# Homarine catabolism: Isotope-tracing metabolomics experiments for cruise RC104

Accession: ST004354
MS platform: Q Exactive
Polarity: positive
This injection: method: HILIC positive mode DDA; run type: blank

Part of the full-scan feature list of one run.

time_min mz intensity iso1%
12.38 347.979 7.8e3 -
12.38 260.977 6.3e3 -
12.38 346.945 5.7e3 -
12.38 237.018 5.4e3 -
12.38 249.017 5.4e3 -
12.38 149.013 5.2e3 -
12.40 189.994 3.1e4 -
12.40 102.055 8.0e3 -
12.40 271.943 6.4e3 -
12.40 166.050 6.2e3 -
12.40 273.976 6.1e3 -
12.40 171.996 5.6e3 -
12.42 289.953 1.0e4 -
12.42 156.984 7.9e3 -
12.42 153.051 6.7e3 -
12.42 293.918 5.3e3 -
12.42 192.175 4.7e3 -
12.45 185.023 1.0e4 -
12.45 384.358 5.9e3 -
12.45 225.003 4.9e3 -
12.47 89.071 1.4e4 -
12.47 84.045 1.3e4 -
12.47 123.049 7.3e3 -
12.47 214.228 6.7e3 -
12.47 227.034 6.0e3 -
12.52 239.099 8.8e3 -
12.52 233.038 7.2e3 -
12.52 128.071 5.5e3 -
12.52 329.279 4.8e3 -
12.55 164.981 6.8e3 -
12.55 204.901 6.4e3 -
12.55 82.053 6.2e3 -
12.57 113.071 2.2e4 -
12.57 198.085 2.1e4 -
12.57 182.033 1.4e4 -
12.57 114.055 6.2e3 -
12.59 220.067 9.1e3 -
12.59 238.065 5.8e3 -
12.59 277.058 5.7e3 -
12.62 139.050 5.4e3 -
12.62 314.998 4.9e3 -
12.64 125.045 9.7e3 -
12.64 255.076 8.2e3 -
12.64 184.073 8.1e3 -
12.64 154.005 6.7e3 -
12.64 137.107 5.0e3 -
12.67 123.007 1.8e4 -
12.67 115.087 6.2e3 -
12.69 198.017 7.1e3 -
12.69 89.080 6.7e3 -
12.69 256.165 6.4e3 -
12.69 160.901 6.3e3 -
12.69 88.087 4.8e3 -
12.72 180.109 1.8e4 -
12.72 112.932 7.5e3 -
12.72 117.102 7.1e3 -
12.72 167.107 4.9e3 -
12.74 178.009 1.6e4 -
12.74 182.033 1.2e4 -
12.74 139.988 9.3e3 -
12.74 187.126 6.3e3 -
12.74 336.326 5.9e3 -
12.74 255.962 5.8e3 -
12.74 358.962 5.6e3 -
12.74 95.019 4.8e3 -
12.74 83.015 4.8e3 -
12.77 131.118 2.3e4 -
12.77 145.985 8.8e3 -
12.77 320.911 8.4e3 -
12.77 217.989 7.4e3 -
12.77 213.018 5.7e3 -
12.77 212.938 5.6e3 -
12.77 102.022 4.8e3 -
12.77 125.082 4.8e3 -
12.79 215.145 8.0e3 -
12.79 291.068 7.3e3 -
12.79 84.012 6.7e3 -
12.79 199.991 6.0e3 -
12.79 90.055 5.8e3 -
12.79 233.966 5.7e3 -
12.81 241.961 7.5e3 -
12.83 219.023 1.1e4 -
12.83 254.045 1.0e4 -
12.83 264.909 6.5e3 -
12.83 179.064 5.6e3 -
12.83 123.055 5.4e3 -
12.83 231.929 5.1e3 -
12.83 224.164 4.8e3 -
12.86 235.000 1.2e4 -
12.86 109.076 6.0e3 -
12.86 87.056 5.8e3 -
12.86 138.969 5.6e3 -
12.89 355.368 7.5e3 -
12.89 146.092 7.2e3 -
12.89 118.035 6.8e3 -
12.89 292.990 6.6e3 -
12.89 409.880 5.7e3 -
12.89 318.843 5.6e3 -
12.89 207.914 5.0e3 -
12.91 161.999 1.8e4 -
